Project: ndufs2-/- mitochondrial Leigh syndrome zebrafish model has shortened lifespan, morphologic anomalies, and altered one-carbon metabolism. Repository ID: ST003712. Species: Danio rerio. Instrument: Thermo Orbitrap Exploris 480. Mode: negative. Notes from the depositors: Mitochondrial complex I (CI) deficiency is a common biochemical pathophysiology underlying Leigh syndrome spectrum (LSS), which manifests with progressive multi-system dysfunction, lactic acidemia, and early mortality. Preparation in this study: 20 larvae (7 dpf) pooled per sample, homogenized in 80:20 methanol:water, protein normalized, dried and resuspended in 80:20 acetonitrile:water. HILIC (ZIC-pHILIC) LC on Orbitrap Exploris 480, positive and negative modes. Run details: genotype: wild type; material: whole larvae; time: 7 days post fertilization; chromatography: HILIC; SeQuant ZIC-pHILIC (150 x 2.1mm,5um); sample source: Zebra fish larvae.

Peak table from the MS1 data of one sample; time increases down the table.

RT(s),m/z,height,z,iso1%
382,116.072,1.7e6,-,-
382,294.050,3.9e5,-,-
382,1104.270,2.6e5,1,46
382,497.139,2.5e5,-,-
382,415.123,2.1e5,-,-
382,400.137,1.8e5,-,-
382,294.042,1.3e5,-,-
382,231.099,1.3e5,-,-
382,643.089,1.1e5,-,-
383,282.085,8.0e5,-,-
383,210.078,7.7e5,-,-
383,635.201,6.2e5,-,-
383,148.052,4.0e5,-,-
383,338.085,3.8e5,-,-
383,437.117,3.0e5,-,-
383,1066.303,2.4e5,-,-
383,491.122,2.2e5,-,-
383,137.025,1.7e5,-,-
383,153.080,1.6e5,-,-
383,101.024,1.3e5,-,-
383,81.045,1.2e5,-,-
385,831.266,8.1e5,1,67
385,178.063,6.3e5,-,-
385,150.068,5.9e5,-,-
385,237.092,3.3e5,-,-
385,354.062,3.0e5,-,-
385,93.046,2.3e5,-,-
385,155.060,2.2e5,-,-
385,393.162,2.2e5,-,-
385,136.052,2.0e5,-,-
385,346.126,2.0e5,-,-
385,102.010,1.9e5,-,-
386,278.076,2.0e6,1,12
386,131.035,1.9e6,-,-
386,612.203,1.2e6,1,27
386,394.151,6.8e5,1,39
386,134.073,6.4e5,-,-
386,205.036,6.1e5,-,-
386,151.062,5.3e5,-,-
386,185.082,3.7e5,-,-
386,417.229,2.6e5,-,-
386,257.240,2.3e5,-,-
386,171.020,2.1e5,-,-
386,187.062,1.5e5,-,-
386,479.165,1.3e5,-,-
387,650.172,1.9e6,1,28
387,853.260,7.3e5,1,42
387,847.241,5.9e5,1,37
387,127.002,5.6e5,-,-
387,885.208,5.4e5,1,32
387,666.146,5.2e5,1,39
387,130.088,5.0e5,-,-
387,1088.296,4.7e5,1,37
387,628.181,4.6e5,1,42
387,176.057,3.9e5,-,-
387,137.036,3.8e5,-,-
387,416.133,3.4e5,-,-
387,191.057,3.0e5,-,-
387,226.778,2.8e5,-,-
387,126.020,2.7e5,-,-
387,491.016,2.4e5,-,-
387,185.010,1.8e5,-,-
387,247.094,1.8e5,-,-
387,140.987,1.5e5,-,-
387,407.161,1.4e5,-,-
387,476.147,1.2e5,-,-
389,869.234,9.6e5,1,36
389,178.062,6.8e5,-,-
389,144.031,4.2e5,-,-
389,1050.328,2.6e5,1,97
389,176.047,2.5e5,-,-
389,142.976,2.4e5,-,-
389,1072.323,2.1e5,-,-
389,270.216,1.8e5,-,-
389,411.128,1.8e5,-,-
389,187.010,1.3e5,-,-
390,99.009,6.3e5,-,-
390,259.069,6.2e5,-,-
390,322.072,5.5e5,-,-
390,175.025,2.5e5,-,-
390,168.078,1.9e5,-,-
390,108.057,1.8e5,-,-
392,416.139,2.1e6,-,-
392,386.121,5.7e5,-,-
392,196.081,4.7e5,-,-
392,322.115,3.3e5,-,-
392,226.777,2.8e5,-,-
392,285.272,2.5e5,-,-
392,344.054,2.2e5,-,-
392,234.029,1.9e5,-,-
392,81.046,1.5e5,-,-
392,270.006,1.3e5,-,-
392,149.995,1.2e5,-,-
393,370.090,2.6e5,-,-
393,489.068,2.2e5,-,-
393,708.131,1.4e5,-,-
395,201.125,4.0e5,-,-
395,612.319,3.2e5,-,-
395,95.025,2.6e5,-,-
395,781.864,2.3e5,2,65
395,232.083,1.5e5,-,-
395,417.323,1.4e5,-,-
396,85.005,9.7e5,-,-
396,388.100,7.8e5,1,22
396,187.073,6.5e5,-,-
396,99.009,5.4e5,-,-
396,301.141,2.6e5,-,-
396,316.032,2.4e5,-,-
396,711.857,1.6e5,2,87
396,473.094,1.6e5,-,-
396,360.079,1.3e5,-,-
397,166.037,2.4e5,-,-
397,256.029,2.0e5,-,-
397,475.073,1.6e5,-,-
399,280.087,5.6e5,-,-
399,141.019,1.3e5,-,-
400,101.025,1.6e6,-,-
400,184.011,1.5e6,1,6
400,191.020,1.3e6,-,-
400,173.010,7.8e5,-,-
400,254.032,5.5e5,-,-
400,157.037,3.5e5,-,-
400,142.021,3.3e5,-,-
400,248.151,2.3e5,-,-
400,174.114,1.5e5,-,-
400,363.047,1.2e5,-,-
402,630.325,5.0e5,2,60
402,144.067,3.4e5,-,-
402,463.184,3.2e5,-,-
402,258.183,3.0e5,-,-
402,343.073,2.9e5,1,27
403,187.073,2.0e6,1,7
403,144.031,3.2e5,-,-
403,223.021,1.5e5,-,-
403,204.023,1.2e5,-,-
405,157.037,1.1e6,-,-
405,159.078,6.8e5,-,-
405,186.008,2.4e5,-,-
405,176.981,2.0e5,-,-
405,219.099,1.8e5,-,-
406,184.011,1.5e6,-,-
406,146.083,1.0e6,-,-
406,203.104,3.2e5,-,-
406,202.029,2.8e5,-,-
406,173.082,2.7e5,-,-
406,203.068,1.8e5,-,-
406,338.074,1.7e5,-,-
406,302.123,1.3e5,-,-
407,256.060,5.4e5,1,12
407,189.089,4.3e5,-,-
407,308.082,3.9e5,-,-
407,294.994,2.8e5,-,-
407,255.111,1.5e5,-,-
407,183.028,1.3e5,-,-
407,341.172,1.3e5,-,-
407,237.089,1.2e5,-,-
409,262.070,4.1e5,1,16
409,299.007,1.3e5,-,-
409,163.040,1.3e5,-,-
410,201.114,5.9e5,-,-
410,175.025,3.7e5,-,-
410,202.049,2.2e5,-,-
410,238.026,1.7e5,-,-
410,148.052,1.6e5,-,-
410,278.044,1.5e5,-,-
410,165.994,1.3e5,-,-
412,182.058,4.4e5,-,-
412,176.057,3.1e5,-,-
412,109.041,1.4e5,-,-
412,218.023,1.3e5,-,-
412,221.067,1.3e5,-,-
412,171.028,1.2e5,-,-
412,185.022,1.2e5,-,-
413,155.047,1.3e6,1,8
413,199.038,9.4e5,-,-
413,204.088,4.0e5,-,-
413,102.020,3.9e5,-,-
413,272.055,3.2e5,-,-
413,453.178,2.2e5,1,25
413,236.993,1.5e5,-,-
415,210.014,1.5e5,-,-
416,175.073,3.7e5,-,-
416,212.068,1.7e5,-,-
416,181.037,1.4e5,-,-
416,255.237,1.3e5,-,-
416,216.099,1.2e5,-,-
417,203.020,1.2e6,1,8
417,231.124,3.8e5,-,-
417,115.004,2.2e5,-,-
417,175.062,1.5e5,-,-
417,225.100,1.2e5,-,-
417,768.889,1.1e5,-,-
419,236.043,1.4e6,1,9
419,214.066,1.1e6,1,10
419,173.057,6.8e5,-,-
419,308.099,3.3e5,-,-
419,250.059,2.3e5,-,-
419,306.102,1.8e5,-,-
419,279.010,1.7e5,-,-
419,246.110,1.5e5,-,-
419,185.969,1.5e5,-,-
419,273.121,1.2e5,-,-
419,212.988,1.1e5,-,-
420,211.029,1.8e6,1,6
420,168.078,4.3e5,-,-
420,323.020,2.7e5,-,-
420,154.948,2.6e5,-,-
420,192.088,1.3e5,-,-
422,102.056,1.7e6,1,5
422,338.110,1.0e6,1,12
422,232.980,1.4e5,-,-
423,181.072,9.1e5,1,9
423,152.996,2.3e5,-,-
423,145.062,1.8e5,-,-
423,232.925,1.5e5,-,-
423,486.714,1.5e5,-,-
423,194.906,1.2e5,-,-
423,315.205,1.2e5,-,-
425,254.016,1.5e6,-,-
425,172.958,1.3e6,-,-
425,217.049,8.9e5,-,-
425,208.935,8.4e5,-,-
425,173.094,4.2e5,-,-
425,201.041,3.9e5,-,-
425,219.046,3.6e5,-,-
425,210.932,3.0e5,-,-
425,205.083,2.9e5,-,-
425,300.040,2.9e5,-,-
425,236.005,2.5e5,-,-
425,127.077,1.8e5,-,-
425,163.062,1.6e5,-,-
425,294.102,1.6e5,-,-
425,859.915,1.5e5,2,101
425,231.088,1.3e5,-,-
425,286.913,1.2e5,-,-
426,142.999,1.2e6,1,7
426,315.070,8.8e5,-,-
426,234.062,7.2e5,1,12
426,330.061,5.5e5,1,13
426,294.084,3.9e5,-,-
426,132.031,3.6e5,-,-
426,274.130,3.5e5,-,-
426,209.051,2.9e5,-,-
426,387.189,2.9e5,-,-
426,111.020,2.6e5,-,-
426,545.272,2.4e5,2,45
426,228.010,2.3e5,-,-
426,220.083,2.0e5,-,-
426,189.005,1.9e5,-,-
426,302.074,1.6e5,-,-
426,201.077,1.5e5,-,-
426,189.077,1.4e5,-,-
426,735.851,1.4e5,2,60
426,247.041,1.3e5,-,-
426,337.052,1.1e5,-,-
428,287.126,1.4e6,1,11
428,252.068,1.8e5,-,-
428,662.996,1.4e5,-,-
428,632.327,1.1e5,-,-
429,105.020,9.8e5,-,-
429,181.029,3.9e5,-,-
429,175.073,3.2e5,-,-
429,278.089,2.7e5,-,-
429,192.052,2.6e5,-,-
429,296.082,2.4e5,-,-
429,403.074,2.2e5,-,-
429,136.992,1.4e5,-,-
430,527.138,1.7e6,1,20
430,367.106,1.6e6,-,-
430,334.078,1.5e6,1,13
430,217.109,1.4e6,-,-
430,149.046,8.5e5,-,-
430,543.112,7.4e5,1,17
430,288.051,5.4e5,-,-
430,245.044,4.6e5,-,-
430,442.086,4.3e5,-,-
430,350.051,3.5e5,-,-
430,259.131,3.4e5,-,-
430,506.153,3.3e5,1,46
430,173.046,2.8e5,-,-
430,292.087,2.8e5,-,-
430,290.048,1.9e5,-,-
430,230.030,1.7e5,-,-
430,209.045,1.7e5,-,-
430,818.175,1.7e5,-,-
430,386.121,1.6e5,-,-
430,348.071,1.4e5,-,-
430,180.053,1.1e5,-,-
432,275.055,1.7e6,1,7
432,253.072,1.5e6,1,12
432,119.035,8.9e5,-,-
432,242.052,6.7e5,-,-
432,994.997,5.5e5,1,62
432,283.031,4.6e5,-,-
432,265.149,3.7e5,-,-
432,207.040,3.5e5,-,-
432,383.115,2.1e5,-,-
432,446.098,1.9e5,-,-
432,361.008,1.9e5,-,-
432,802.202,1.7e5,-,-
432,290.039,1.6e5,-,-
432,221.025,1.5e5,-,-
432,601.070,1.5e5,-,-
432,549.120,1.4e5,-,-
432,459.116,1.4e5,-,-
432,298.248,1.4e5,-,-
432,608.791,1.4e5,-,-
432,444.102,1.2e5,-,-
432,156.999,1.2e5,-,-
432,341.220,1.2e5,-,-
432,282.034,1.2e5,-,-
433,221.082,1.2e6,1,11
433,310.033,1.0e6,1,12
433,784.152,8.1e5,1,27
433,702.323,6.7e5,2,76
433,252.070,5.5e5,-,-
433,326.007,2.9e5,-,-
433,212.024,2.6e5,-,-
433,459.140,2.1e5,-,-
433,585.097,1.7e5,-,-
433,173.958,1.6e5,-,-
433,244.167,1.5e5,-,-
433,308.082,1.3e5,-,-
433,663.331,1.2e5,-,-
435,222.062,1.0e6,-,-
435,239.078,9.8e5,1,9
435,189.041,7.6e5,-,-
435,143.035,6.6e5,-,-
435,200.024,4.5e5,-,-
435,164.039,4.0e5,-,-
435,199.098,1.9e5,-,-
435,703.326,1.9e5,-,-
435,156.002,1.8e5,-,-
435,262.094,1.7e5,-,-
435,83.014,1.6e5,-,-
435,95.014,1.4e5,-,-
435,160.028,1.3e5,-,-
435,255.229,1.2e5,-,-
435,169.099,1.2e5,-,-
435,328.004,1.2e5,-,-
436,239.060,6.4e5,-,-
436,995.499,5.6e5,2,62
436,166.023,3.6e5,-,-
436,432.138,2.7e5,-,-
436,170.997,2.1e5,-,-
436,608.290,2.1e5,-,-
436,257.240,2.0e5,-,-
436,125.097,2.0e5,-,-
436,216.015,1.8e5,-,-
438,260.981,1.9e6,-,-
438,258.983,1.7e6,-,-
438,272.944,1.5e6,-,-
438,270.947,1.4e6,-,-
438,233.031,6.4e5,-,-
438,333.999,5.6e5,-,-
438,332.001,4.9e5,-,-
438,269.071,2.9e5,-,-
438,321.002,2.0e5,-,-
438,368.138,1.8e5,-,-
438,250.059,1.6e5,-,-
438,325.102,1.6e5,-,-
439,80.917,1.3e6,-,-
439,161.046,1.0e6,1,11
439,307.120,7.3e5,-,-
439,205.036,6.9e5,-,-
439,154.026,4.6e5,-,-
439,427.127,4.3e5,-,-
439,211.084,4.0e5,-,-
439,142.918,3.2e5,-,-
439,247.119,3.1e5,-,-
439,148.062,3.0e5,-,-
439,218.031,2.9e5,-,-
439,140.920,2.3e5,-,-
439,426.131,1.9e5,-,-
439,309.172,1.6e5,-,-
439,341.074,1.4e5,-,-
440,208.986,1.7e6,-,-
440,366.110,1.3e6,1,15
440,206.031,1.2e6,-,-
440,420.103,1.1e6,-,-
440,301.058,7.4e5,-,-
440,273.110,6.2e5,-,-
440,396.151,5.9e5,-,-
440,447.185,4.8e5,-,-
440,152.045,2.3e5,-,-
440,249.127,2.0e5,-,-
440,433.110,2.0e5,-,-
440,287.053,2.0e5,-,-
440,303.055,2.0e5,-,-
440,162.041,1.9e5,-,-
440,161.057,1.8e5,-,-
440,327.182,1.2e5,-,-
442,283.114,1.7e6,-,-
442,163.073,1.5e6,-,-
442,188.021,1.1e6,-,-
442,212.066,1.1e6,-,-
442,149.072,9.4e5,-,-
442,299.088,6.4e5,-,-
442,88.040,5.6e5,-,-
442,130.051,5.2e5,-,-
